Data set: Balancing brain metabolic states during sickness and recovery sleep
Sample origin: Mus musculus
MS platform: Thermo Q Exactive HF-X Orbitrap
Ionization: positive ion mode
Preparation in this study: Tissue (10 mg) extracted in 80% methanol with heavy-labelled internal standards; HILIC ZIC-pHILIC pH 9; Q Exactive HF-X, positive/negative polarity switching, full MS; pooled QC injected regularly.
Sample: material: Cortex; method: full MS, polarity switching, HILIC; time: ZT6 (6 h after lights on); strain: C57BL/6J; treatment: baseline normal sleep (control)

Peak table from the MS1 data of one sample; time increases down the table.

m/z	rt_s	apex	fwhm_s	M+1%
184.170	175	1.9e6	6	-
176.038	175	1.8e6	4	-
96.044	175	1.7e6	4	-
187.097	175	1.5e6	6	-
494.323	175	1.4e6	4	-
119.060	175	1.4e6	4	-
228.123	175	1.3e6	4	-
229.154	175	1.2e6	4	-
147.065	175	9.6e5	4	-
209.102	175	8.7e5	6	-
84.044	175	8.4e5	6	-
213.113	175	8.4e5	8	-
520.339	175	7.9e5	6	-
310.222	175	7.4e5	7	-
81.070	175	5.8e5	6	-
231.123	175	5.8e5	9	-
244.227	175	5.2e5	10	-
128.071	175	5.2e5	12	-
85.064	175	4.6e5	9	-
112.076	175	4.3e5	15	-
112.050	175	3.9e5	21	-
170.117	176	5.2e6	6	9
219.134	176	5.2e6	3	-
298.096	176	4.7e6	3	-
159.076	176	1.7e6	6	-
296.099	176	1.6e6	3	-
260.160	176	1.3e6	7	-
147.076	176	1.3e6	6	-
324.120	176	1.2e6	4	-
119.081	176	9.7e5	10	-
201.346	176	9.7e5	4	-
172.097	176	8.6e5	9	-
136.062	176	7.4e5	4	-
160.097	176	7.0e5	8	-
164.082	176	6.4e5	7	-
338.136	176	5.6e5	7	-
198.112	176	5.5e5	8	-
246.187	176	5.4e5	8	-
570.283	176	5.2e5	6	-
110.060	176	5.1e5	12	-
72.044	176	4.2e5	25	-
200.164	176	3.2e5	22	-
116.082	176	3.2e5	24	-
180.102	176	3.1e5	11	-
136.076	176	3.0e5	10	-
167.101	176	3.0e5	31	-
177.087	177	2.8e6	4	-
102.066	177	4.3e5	21	-
203.092	177	4.2e5	8	-
111.080	177	3.6e5	82	-
125.096	177	3.2e5	113	-
116.071	179	9.2e5	10	-
109.032	179	4.2e5	4	-
123.060	179	2.8e5	6	-
134.081	180	5.6e5	5	-
383.217	180	3.8e5	57	-
414.332	180	3.8e5	7	-
264.268	180	3.7e5	10	-
161.096	180	3.0e5	91	-
90.055	180	2.8e5	27	-
122.071	181	3.5e6	5	-
137.082	181	3.4e6	5	-
140.082	181	3.2e6	5	-
84.056	181	2.8e6	21	-
179.093	181	2.6e6	5	-
136.087	181	2.5e6	5	-
163.098	181	2.4e6	5	-
149.082	181	2.1e6	5	-
175.098	181	1.9e6	5	-
164.093	181	1.9e6	6	-
165.077	181	1.8e6	5	-
151.098	181	1.8e6	5	-
188.093	181	1.8e6	6	-
126.066	181	1.6e6	5	-
206.104	181	1.3e6	7	-
152.082	181	1.3e6	5	-
193.108	181	1.2e6	8	-
217.119	181	1.2e6	6	-
380.256	181	1.2e6	10	21
229.119	181	1.1e6	8	-
108.056	181	1.1e6	6	-
194.104	181	1.1e6	7	-
215.104	181	1.1e6	9	-
181.108	181	1.0e6	5	-
178.109	181	9.9e5	5	-
138.066	181	9.2e5	5	-
203.103	181	9.2e5	3	-
153.077	181	8.8e5	5	-
148.087	181	8.0e5	5	-
170.092	181	7.7e5	7	-
195.088	181	7.7e5	15	-
135.067	181	7.5e5	5	-
156.077	181	7.3e5	17	-
141.077	181	7.2e5	8	-
232.119	181	7.2e5	6	-
189.113	181	7.0e5	9	-
155.093	181	6.7e5	5	-
208.119	181	6.4e5	6	-
150.066	181	5.9e5	7	-
177.077	181	5.8e5	7	-
150.077	181	5.8e5	8	-
204.087	181	5.7e5	5	-
216.124	181	5.5e5	7	-
99.067	181	5.5e5	8	-
247.130	181	5.2e5	16	-
244.131	181	4.8e5	6	-
168.077	181	4.5e5	5	-
143.082	181	4.5e5	6	-
246.134	181	4.2e5	5	-
198.053	181	4.1e5	14	-
182.092	181	3.9e5	7	-
127.061	181	3.9e5	9	-
207.088	181	3.8e5	6	-
155.081	181	3.5e5	10	-
200.093	181	3.1e5	6	-
131.081	181	2.8e5	7	-
139.087	181	2.5e5	9	-
434.195	182	1.1e6	15	22
196.118	182	8.0e5	7	-
250.093	182	6.1e5	8	-
124.052	183	3.2e5	7	-
209.128	184	3.0e5	11	-
132.066	185	6.3e5	19	-
191.048	186	3.7e5	16	-
228.196	186	2.5e5	23	-
220.111	189	3.0e5	21	-
194.085	190	4.6e6	12	-
184.097	190	8.0e5	21	-
220.113	190	3.4e5	9	-
202.107	193	1.5e6	18	9
212.101	193	4.7e5	26	-
128.118	193	2.5e5	6	-
122.081	194	1.5e6	65	-
242.100	194	5.0e5	17	-
212.069	194	3.0e5	20	-
135.102	195	3.3e6	99	-
85.076	195	2.5e6	6	-
171.149	195	4.1e5	56	-
338.152	195	2.8e5	9	-
212.120	197	3.1e5	7	-
219.086	198	5.8e5	11	-
647.458	198	3.3e5	122	-
123.066	198	3.2e5	4	-
337.149	199	1.6e6	10	-
355.159	199	1.3e6	10	12
545.460	199	4.1e5	116	21
246.170	200	9.1e5	15	11
372.186	200	3.5e5	10	-
489.397	201	3.5e5	116	-
126.103	202	8.9e5	12	-
81.045	202	2.9e5	10	-
85.076	203	3.8e6	4	-
103.087	203	8.0e5	4	-
110.071	203	7.7e5	9	-
113.034	203	5.2e5	12	-
76.039	203	4.4e5	11	-
73.065	203	3.8e5	344	-
101.035	203	3.5e5	6	-
150.112	206	9.2e5	22	-
123.066	206	7.2e5	4	-
179.093	206	6.8e5	10	-
152.082	206	4.3e5	8	-
165.077	206	3.9e5	11	-
164.093	206	3.4e5	13	-
175.098	206	3.1e5	16	-
176.093	206	2.8e5	6	-
181.108	206	2.5e5	13	-
167.093	208	3.2e5	7	-
212.070	208	3.1e5	17	-
193.108	208	2.7e5	9	-
172.206	209	9.3e5	13	11
171.076	209	4.9e5	27	-
326.378	209	3.0e5	17	27
146.980	210	5.1e5	117	-
194.085	211	4.2e6	8	-
85.076	211	1.0e6	4	-
144.066	215	5.5e5	28	-
396.081	216	3.6e5	17	-
85.076	217	1.3e6	4	-
245.149	217	3.8e5	25	-
103.087	217	3.6e5	4	-
134.118	218	1.3e6	21	-
162.076	219	6.2e5	28	-
180.032	219	3.9e5	12	-
112.050	220	1.2e6	11	-
194.085	221	4.3e6	4	-
85.076	221	1.1e6	4	-
103.087	221	4.0e5	4	-
212.098	222	9.6e5	6	-
212.103	222	3.4e5	56	-
140.082	225	1.1e6	5	-
137.082	225	9.0e5	5	-
179.093	225	8.6e5	6	-
122.071	225	7.9e5	5	-
123.066	225	7.1e5	5	-
165.077	225	5.6e5	5	-
149.082	225	4.9e5	8	-
152.082	225	4.6e5	5	-
170.092	225	4.1e5	7	-
193.108	225	3.6e5	9	-
176.093	225	3.5e5	9	-
154.097	225	3.3e5	7	-
191.093	225	3.2e5	10	-
167.093	225	3.1e5	8	-
132.065	226	5.5e5	16	-
142.086	226	3.6e5	23	-
315.158	227	2.8e5	56	-
110.071	230	9.1e5	8	-
111.092	230	3.2e5	10	-
232.154	233	3.2e6	19	12
114.055	233	5.9e5	27	-
85.076	234	2.8e6	8	-
126.103	234	8.4e5	8	-
103.087	234	7.1e5	10	-
128.118	234	3.1e5	8	-
115.087	234	2.8e5	11	-
269.101	237	3.3e6	6	-
139.050	237	1.4e6	14	7
213.095	237	3.6e5	81	-
419.131	237	2.6e5	17	-
141.066	238	3.0e6	9	-
212.101	238	4.8e5	72	-
212.090	238	4.8e5	17	-
194.084	239	5.2e6	68	-
268.088	239	4.1e5	12	-
479.191	240	4.7e6	18	-
125.071	240	4.6e6	11	-
268.095	240	2.4e6	18	4
268.097	240	2.0e6	16	-
461.181	240	5.5e5	14	-
212.089	240	4.3e5	68	-
136.058	240	4.2e5	8	-
167.107	240	2.7e5	116	-
67.025	242	2.8e6	3	-
332.331	242	6.0e5	28	-
119.035	242	5.7e5	18	-
268.128	242	4.3e5	10	-
268.076	242	3.9e5	10	-
268.069	243	1.6e6	19	12
268.141	243	1.3e6	15	14
294.100	243	7.8e5	15	-
268.117	243	6.3e5	12	-
136.065	243	3.7e5	14	-
339.345	243	3.6e5	78	-
212.070	243	3.3e5	21	-
272.096	243	2.8e5	12	-
268.085	243	2.7e5	17	-
269.101	244	4.6e6	15	8
372.077	244	9.5e5	20	-
480.195	244	8.0e5	17	-
296.089	244	2.6e5	36	-
67.025	245	2.9e6	17	-
67.025	245	2.3e6	18	-
136.074	245	4.6e5	17	-
192.086	245	4.1e5	33	-
390.088	246	8.8e5	21	12
67.275	246	3.5e5	17	-
155.107	246	3.3e5	89	-
389.091	246	3.3e5	19	-
269.385	246	2.9e5	15	-
67.276	246	2.7e5	17	-
266.832	246	2.5e5	15	-
125.071	247	4.9e6	11	-
83.060	247	3.8e6	8	4
103.087	247	2.2e6	6	-
110.071	247	1.6e6	5	-
99.055	247	1.4e6	5	-
112.087	247	1.4e6	8	-
137.059	247	1.1e6	18	-
97.076	247	7.1e5	11	-
101.035	247	5.9e5	5	-
115.050	247	4.5e5	9	-
87.055	247	4.4e5	9	-
115.087	247	4.0e5	9	-
163.098	247	4.0e5	11	-
280.162	247	3.5e5	120	-
268.091	248	5.8e5	19	-
163.075	248	3.7e5	334	-
572.488	248	2.9e5	28	-
268.114	249	8.4e5	23	-
148.060	249	3.3e5	15	-
98.071	251	3.0e6	8	-
140.082	251	1.1e6	5	-
73.076	251	1.0e6	9	-
137.082	251	6.1e5	6	-
128.082	251	6.0e5	14	-
138.066	251	5.5e5	5	-
123.066	251	5.2e5	5	-
136.087	251	4.5e5	10	-
167.092	251	4.5e5	8	-
154.097	251	3.9e5	7	-
152.082	251	3.8e5	7	-
165.077	251	3.7e5	6	-
156.077	251	3.6e5	8	-
141.077	251	3.4e5	12	-
356.287	251	3.0e5	113	-
191.085	251	2.9e5	117	-
108.056	251	2.8e5	11	-
268.071	252	4.4e5	14	-
180.159	252	3.9e5	276	-
136.050	252	2.7e5	19	-
253.118	253	2.5e5	10	-
282.073	255	5.0e5	67	-
98.071	257	3.0e6	5	-
112.087	257	1.6e6	5	-
140.082	257	1.6e6	5	-
122.071	257	1.1e6	5	-
110.071	257	1.1e6	5	-
84.056	257	1.1e6	5	-
126.066	257	8.0e5	5	-
179.093	257	7.9e5	8	-
97.076	257	6.4e5	6	-
136.087	257	6.1e5	5	-
163.098	257	5.6e5	6	-
149.082	257	5.5e5	6	-
138.066	257	5.3e5	6	-
152.082	257	4.8e5	5	-
258.170	257	4.6e5	12	-
154.097	257	4.6e5	5	-
156.077	257	3.9e5	8	-
206.102	257	3.9e5	11	-
170.092	257	3.4e5	6	-
209.103	257	3.2e5	11	-
100.039	257	3.0e5	17	-
202.108	257	2.9e5	10	-
168.077	257	2.6e5	10	-
135.101	259	3.2e6	17	-
117.066	259	3.4e5	24	-
317.099	260	4.4e6	16	-
132.102	260	1.5e6	6	-
85.076	260	9.8e5	5	-
115.063	260	3.0e5	14	-
117.091	260	2.8e5	92	-
103.087	260	2.7e5	10	-
199.036	261	7.2e5	15	-
83.049	263	1.7e6	6	-
71.049	263	1.1e6	5	-
318.102	263	4.5e5	17	-
210.114	265	1.2e6	9	-
412.163	265	5.1e5	16	18
101.040	265	2.7e5	12	-
209.118	266	3.3e5	10	-
253.144	268	1.0e6	14	-
236.117	268	7.2e5	12	-
201.093	268	3.6e5	15	-
83.049	269	5.1e6	6	-
254.140	269	4.8e6	12	-
237.114	269	3.2e6	12	8
71.049	269	3.2e6	6	-
259.096	269	5.2e5	10	-
219.103	269	3.9e5	12	-
340.177	269	3.3e5	15	-
137.076	269	3.1e5	14	-
85.076	270	3.1e6	5	-
241.203	270	1.6e6	25	38
103.087	270	8.0e5	12	-
115.087	270	5.2e5	10	-
167.091	270	4.6e5	17	-
184.118	270	3.6e5	21	-
125.071	271	4.7e6	67	-
160.097	271	2.3e6	7	-
101.071	271	1.3e6	9	-
137.077	271	8.2e5	6	-
281.147	271	3.3e5	7	-
98.071	272	2.8e6	6	-
112.087	272	2.3e6	5	-
122.071	272	1.4e6	5	-
110.071	272	1.3e6	6	-
140.082	272	1.1e6	5	-
97.076	272	1.1e6	6	-
84.056	272	9.0e5	6	-
163.098	272	8.3e5	8	-
136.087	272	7.8e5	5	-
179.093	272	5.3e5	6	-
126.066	272	5.0e5	6	-
123.066	272	5.0e5	3	-
109.076	272	4.9e5	6	-
149.082	272	4.8e5	8	-
152.082	272	4.8e5	6	-
138.102	272	4.1e5	8	-
176.092	272	4.1e5	9	-
178.108	272	3.8e5	3	-
154.097	272	3.5e5	9	-
156.077	272	3.0e5	8	-
171.113	273	5.0e6	100	-
137.068	273	8.0e5	12	-
89.060	273	7.3e5	24	-
137.093	273	6.5e5	9	-
169.122	273	3.0e5	334	-
155.111	274	1.7e6	19	14
319.096	274	6.3e5	15	-
447.181	274	3.9e5	11	-
160.097	275	3.0e6	15	7
423.182	275	1.8e6	43	-
80.049	275	9.9e5	24	-
82.065	275	5.4e5	21	-
161.092	275	2.8e5	17	-
186.093	275	2.5e5	23	-
159.063	277	2.1e6	16	-
112.076	277	6.9e5	20	-
